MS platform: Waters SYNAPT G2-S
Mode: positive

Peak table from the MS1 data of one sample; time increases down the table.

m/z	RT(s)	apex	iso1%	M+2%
694.707	943	1.3e4	-	-
703.621	943	1.3e4	-	-
883.737	943	1.2e4	71	-
425.399	943	1.1e4	-	-
843.585	943	8.3e3	-	-
311.164	943	8.2e3	-	-
738.733	945	1.5e4	-	-
993.770	945	1.4e4	-	-
848.673	945	1.3e4	-	-
873.692	945	1.1e4	-	-
724.682	945	8.6e3	-	-
409.383	945	7.5e3	-	-
635.632	945	7.3e3	-	-
715.660	945	7.0e3	-	-
729.637	947	8.8e3	-	-
1081.803	947	5.2e3	-	-
430.090	949	1.3e4	-	-
842.582	949	9.8e3	-	-
453.430	949	8.5e3	-	-
851.653	951	1.5e4	63	-
694.615	951	1.5e4	-	-
790.627	951	1.3e4	-	-
802.761	951	7.6e3	-	-
141.102	951	6.5e3	-	-
754.653	954	1.3e4	-	-
255.232	954	5.7e3	-	-
227.201	954	5.6e3	-	-
1000.712	956	1.5e4	85	-
923.767	956	1.2e4	-	-
729.676	956	8.4e3	-	-
994.776	956	7.6e3	-	-
302.141	956	6.6e3	-	-
383.141	956	6.4e3	-	-
970.720	956	6.2e3	-	-
1135.893	956	5.2e3	-	-
444.335	956	4.9e3	-	-
683.601	958	1.5e4	70	-
879.745	958	1.4e4	-	-
889.718	958	1.0e4	60	-
1003.814	958	7.6e3	-	-
312.261	958	7.1e3	-	-
587.576	960	1.2e4	-	-
1075.915	960	1.0e4	52	-
840.759	960	8.8e3	-	-
479.446	962	1.1e4	-	-
511.464	962	7.7e3	-	-
613.591	964	7.9e3	-	-
574.491	964	6.6e3	-	-
934.843	964	5.9e3	-	-
969.809	966	1.3e4	-	-
1043.762	966	1.3e4	67	-
467.446	966	1.1e4	-	-
806.773	966	9.8e3	-	-
743.691	966	8.7e3	-	-
1002.714	966	7.7e3	-	-
575.575	969	1.4e4	-	-
493.462	969	1.3e4	-	-
880.685	969	1.2e4	-	-
1102.943	969	9.8e3	74	-
727.698	969	7.7e3	-	-
325.274	969	7.6e3	-	-
925.784	969	6.3e3	-	-
370.355	969	5.3e3	-	-
1125.830	969	4.8e3	-	-
770.048	971	7.7e3	-	-
694.633	971	5.5e3	-	-
922.788	973	9.9e3	-	-
748.718	973	7.6e3	-	-
908.827	975	1.5e4	-	-
1022.808	975	1.3e4	-	-
881.800	975	1.1e4	-	-
979.843	975	8.5e3	-	-
774.731	975	7.2e3	-	-
1032.862	975	6.9e3	-	-
1061.857	977	1.5e4	64	-
910.786	977	1.3e4	69	-
1056.900	977	1.1e4	77	-
976.853	977	1.1e4	-	-
337.274	977	7.1e3	-	-
481.461	979	1.1e4	-	-
922.843	979	9.8e3	-	-
906.811	982	1.4e4	-	-
974.840	982	1.4e4	68	-
868.791	982	1.2e4	-	-
741.712	982	1.1e4	-	-
952.709	982	9.9e3	-	-
908.860	984	1.1e4	-	-
507.477	984	1.1e4	-	-
808.790	984	1.1e4	-	-
1135.931	986	7.2e3	-	-
719.691	988	1.5e4	-	-
1042.760	988	1.5e4	-	-
918.765	990	1.4e4	-	-
938.694	990	1.3e4	-	-
1089.888	992	1.5e4	63	-
929.670	992	1.4e4	-	-
917.761	992	1.3e4	-	-
733.706	992	1.1e4	65	-
1084.932	992	1.1e4	72	-
822.807	995	1.3e4	-	-
850.693	995	1.2e4	-	-
873.848	995	7.5e3	-	-
187.060	995	6.6e3	-	-
507.478	999	9.6e3	-	-
327.290	1001	1.5e4	-	-
747.722	1001	1.2e4	58	-
872.841	1001	1.1e4	-	-
509.493	1001	1.0e4	-	-
1018.900	1001	9.4e3	-	-
985.704	1001	7.6e3	-	-
886.722	1003	1.5e4	-	-
947.747	1003	9.0e3	-	-
790.764	1003	8.0e3	-	-
952.710	1003	6.3e3	-	-
738.658	1003	4.9e3	-	-
1044.916	1005	1.2e4	69	-
361.366	1005	4.9e3	-	-
770.048	1005	4.9e3	-	-
824.823	1007	1.2e4	-	-
791.560	1007	5.2e3	-	-
1032.917	1009	1.1e4	-	-
1027.752	1009	1.0e4	-	-
935.743	1009	9.3e3	-	-
904.701	1011	1.5e4	-	-
761.737	1011	1.3e4	71	-
906.680	1011	1.3e4	-	-
341.305	1011	1.3e4	-	-
140.118	1014	5.5e3	-	-
922.882	1016	9.7e3	-	-
629.550	1016	9.1e3	-	-
1051.885	1016	9.1e3	-	-
937.864	1016	6.9e3	-	-
888.736	1018	1.5e4	-	-
1085.953	1018	8.0e3	-	-
150.063	1018	5.7e3	-	-
992.746	1018	5.1e3	-	-
617.551	1020	1.3e4	-	-
1034.933	1020	1.0e4	69	-
978.840	1020	1.0e4	71	-
548.475	1020	6.5e3	-	-
1098.963	1022	1.4e4	74	-
968.860	1022	1.3e4	-	-
523.508	1022	1.3e4	-	-
1065.900	1022	9.7e3	-	-
1070.933	1022	9.5e3	-	-
536.475	1022	7.4e3	-	-
399.251	1022	6.5e3	-	-
549.524	1024	1.3e4	-	-
1096.948	1024	8.8e3	-	-
1111.844	1024	6.7e3	-	-
848.813	1026	9.7e3	-	-
1092.924	1026	8.9e3	-	-
903.749	1026	8.8e3	-	-
1124.827	1026	7.2e3	-	-
1048.944	1028	1.1e4	84	-
964.892	1030	1.5e4	65	-
977.792	1030	1.4e4	-	-
902.888	1030	1.2e4	-	-
1112.980	1030	1.2e4	69	-
1079.918	1030	1.1e4	-	-
1110.841	1030	8.3e3	-	-
411.398	1032	1.3e4	-	-
1105.932	1032	1.2e4	-	-
1124.980	1032	6.5e3	-	-
1126.993	1035	1.4e4	-	-
996.890	1035	1.4e4	-	-
804.786	1035	1.3e4	-	-
1093.929	1035	1.3e4	72	-
865.727	1035	6.7e3	-	-
842.671	1035	6.0e3	-	-
952.891	1037	1.3e4	-	-
846.701	1039	8.7e3	-	-
1182.880	1039	7.8e3	93	-
367.334	1039	7.4e3	-	-
830.672	1039	6.2e3	-	-
876.843	1041	1.0e4	-	-
805.712	1041	6.3e3	-	-
659.597	1043	1.4e4	-	-
608.386	1043	6.6e3	-	-
1124.826	1043	6.1e3	-	-
1036.931	1045	1.5e4	-	-
1032.865	1045	1.4e4	-	-
989.853	1045	1.3e4	-	-
1005.825	1045	1.1e4	-	-
1117.009	1047	1.5e4	76	-
1155.026	1047	8.6e3	-	-
832.817	1049	1.4e4	-	-
648.601	1049	1.1e4	-	-
1143.025	1049	8.8e3	-	-
993.825	1052	1.5e4	-	-
916.871	1052	1.3e4	-	-
1105.006	1052	1.1e4	-	-
980.925	1052	7.3e3	-	-
1131.024	1054	1.2e4	-	-
687.629	1056	1.2e4	-	-
1034.867	1056	1.1e4	-	-
846.833	1056	1.0e4	-	-
711.505	1056	6.3e3	-	-
633.618	1058	8.5e3	-	-
1017.883	1058	7.7e3	-	-
1090.979	1060	1.3e4	-	-
227.201	1060	5.6e3	-	-
834.827	1062	1.3e4	-	-
860.843	1062	1.0e4	-	-
1145.041	1062	6.9e3	-	-
1021.857	1067	1.3e4	-	-
802.697	1067	5.9e3	-	-
1045.914	1071	1.4e4	-	-
715.660	1071	9.1e3	-	-
1033.024	1073	1.3e4	-	-
784.729	1073	6.2e3	-	-
1033.916	1078	1.5e4	75	-
1049.888	1078	1.1e4	-	-
743.691	1084	9.0e3	-	-
944.937	1086	1.5e4	-	-
996.971	1086	1.3e4	-	-
771.722	1086	1.2e4	-	-
240.232	1086	1.0e4	-	-
733.706	1090	1.4e4	-	-
341.305	1090	6.7e3	-	-
733.520	1090	6.0e3	-	-
904.905	1092	1.4e4	-	-
1149.054	1095	1.3e4	-	-
563.540	1095	1.2e4	-	-
1124.824	1095	5.7e3	-	-
747.721	1097	1.4e4	-	-
1025.002	1097	8.8e3	-	-
312.326	1097	7.8e3	-	-
312.363	1097	7.2e3	-	-
759.722	1099	1.1e4	63	-
734.710	1101	8.5e3	-	-
591.571	1105	1.3e4	-	-
799.752	1105	1.2e4	-	-
790.691	1105	8.2e3	-	-
801.767	1107	9.3e3	-	-
775.752	1107	8.1e3	-	-
946.951	1109	1.5e4	75	-
957.952	1109	1.1e4	-	-
411.397	1109	7.5e3	-	-
1055.931	1111	1.3e4	-	-
1190.003	1111	7.7e3	80	-
758.222	1113	6.0e3	-	-
1095.963	1116	1.4e4	-	-
593.590	1116	7.5e3	-	-
594.585	1116	6.6e3	-	-
227.201	1116	6.5e3	-	-
827.781	1116	6.3e3	-	-
495.441	1116	6.0e3	-	-
560.328	1116	5.6e3	-	-
797.663	1118	9.5e3	-	-
802.696	1118	8.1e3	-	-
929.668	1118	5.7e3	-	-
1141.082	1120	1.3e4	-	-
620.436	1120	1.1e4	42	-
974.982	1120	1.1e4	-	-
1083.964	1120	1.0e4	-	-
427.305	1120	7.1e3	-	-
913.816	1120	6.0e3	-	-
358.368	1120	5.2e3	-	-
1067.990	1122	1.5e4	88	-
1094.005	1122	1.2e4	89	-
444.335	1122	7.7e3	-	-
789.632	1122	6.3e3	-	-
914.820	1122	6.1e3	-	-
682.498	1122	6.1e3	-	-
678.647	1122	5.9e3	-	-
684.203	1122	5.7e3	-	-
903.742	1122	5.7e3	-	-
798.667	1124	6.2e3	-	-
831.730	1124	5.8e3	81	-
910.870	1124	5.8e3	-	-
788.680	1124	5.6e3	-	-
1082.003	1126	1.2e4	76	-
328.321	1126	9.3e3	-	-
1124.824	1126	5.7e3	-	-
532.384	1128	1.3e4	-	-
488.358	1128	9.1e3	-	-
1189.000	1128	8.1e3	-	-
784.729	1128	6.0e3	-	-
576.410	1130	1.3e4	-	-
1096.018	1130	1.1e4	-	-
311.164	1130	9.7e3	-	-
615.957	1130	8.4e3	-	-
643.527	1130	7.4e3	-	-
430.388	1130	7.2e3	-	-
287.237	1130	6.5e3	-	-
299.258	1130	5.5e3	-	-
895.770	1130	5.1e3	-	-
912.804	1130	5.0e3	-	-
925.818	1130	4.9e3	-	-
476.307	1132	1.0e4	-	-
309.279	1132	6.4e3	-	-
571.428	1132	6.2e3	-	-
786.666	1132	5.5e3	-	-
1110.036	1132	5.3e3	-	-
929.837	1132	5.1e3	-	-
887.790	1132	4.8e3	-	-
258.279	1132	4.7e3	-	-
123.044	1135	1.1e4	-	-
868.744	1135	7.9e3	-	-
638.571	1135	6.9e3	-	-
134.979	1135	4.8e3	-	-
812.684	1137	7.5e3	-	-
419.316	1137	7.1e3	-	-
471.332	1137	4.9e3	-	-
314.279	1137	4.8e3	-	-
321.315	1139	1.3e4	-	-
680.515	1139	1.2e4	-	-
787.677	1139	9.5e3	-	-
523.600	1139	8.3e3	-	-
837.694	1139	6.2e3	-	-
593.944	1139	6.0e3	-	-
859.759	1139	5.7e3	-	-
1080.796	1139	4.9e3	-	-
561.488	1139	4.8e3	-	-
783.648	1139	4.5e3	-	-
195.186	1141	1.1e4	-	-
785.663	1141	1.0e4	-	-
371.228	1141	9.0e3	-	-
432.280	1141	6.8e3	-	-
871.766	1141	6.4e3	-	-
906.761	1141	5.7e3	-	-
268.263	1141	4.8e3	-	-
217.018	1141	4.3e3	-	-
811.679	1143	1.2e4	-	-
415.254	1143	1.0e4	-	-
361.366	1143	7.1e3	-	-
865.726	1143	6.7e3	-	-
577.415	1143	5.7e3	-	-
942.851	1143	5.0e3	-	-
536.475	1143	4.7e3	-	-
533.387	1143	4.6e3	-	-
1133.111	1145	1.2e4	71	-
852.714	1145	7.2e3	-	-
469.329	1145	6.0e3	-	-
621.440	1145	5.8e3	-	-
604.354	1145	5.8e3	-	-
736.543	1145	4.7e3	-	-
1112.674	1145	4.7e3	-	-
566.427	1145	4.5e3	-	-
223.217	1145	4.4e3	-	-
1173.143	1148	1.4e4	-	-
495.266	1148	1.1e4	-	-
333.335	1148	1.1e4	-	-
623.452	1148	8.5e3	-	-
645.967	1148	7.6e3	-	-
771.647	1148	7.5e3	-	-
773.662	1148	7.2e3	-	-
823.679	1148	7.2e3	67	-
708.490	1148	6.8e3	-	-
877.726	1148	5.9e3	-	-
565.357	1148	5.4e3	-	-
906.683	1148	5.0e3	-	-
1147.126	1150	9.9e3	-	-
389.812	1150	8.1e3	-	-
298.347	1150	5.6e3	-	-
89.060	1150	5.0e3	-	-
520.333	1152	1.0e4	-	-
608.386	1152	8.8e3	-	-
150.063	1152	7.2e3	-	-
913.757	1152	4.3e3	-	-
637.970	1154	9.6e3	58	-
667.479	1154	8.9e3	-	-
455.314	1154	8.8e3	-	-
402.358	1154	8.2e3	-	-
1187.159	1154	8.1e3	-	-
304.300	1154	7.9e3	-	-
660.485	1154	6.7e3	-	-
726.524	1154	5.3e3	-	-
139.123	1156	1.2e4	-	-
883.715	1156	1.1e4	50	-
689.492	1156	1.1e4	55	-
769.547	1156	1.1e4	72	-
711.505	1156	1.0e4	61	-
867.684	1156	1.0e4	65	-
645.466	1156	1.0e4	-	-
593.442	1156	9.9e3	-	-
898.734	1156	9.9e3	-	-
885.729	1156	9.6e3	53	-
813.637	1156	9.5e3	60	-
803.650	1156	9.4e3	-	-
748.036	1156	9.4e3	60	-
733.519	1156	9.3e3	64	-
873.725	1156	9.2e3	-	-
459.280	1156	8.7e3	-	-
601.439	1156	8.4e3	48	-
921.730	1156	7.9e3	57	-
856.687	1156	7.9e3	-	-
697.433	1156	7.7e3	-	-
755.531	1156	7.4e3	78	-
925.759	1156	7.4e3	-	-
349.184	1156	7.3e3	-	-
623.954	1156	7.0e3	-	-
652.411	1156	6.9e3	-	-
924.751	1156	6.5e3	-	-
393.298	1156	6.4e3	-	-
601.374	1156	6.4e3	-	-
579.361	1156	6.2e3	-	-
832.685	1156	6.1e3	-	-
969.826	1156	5.5e3	-	-
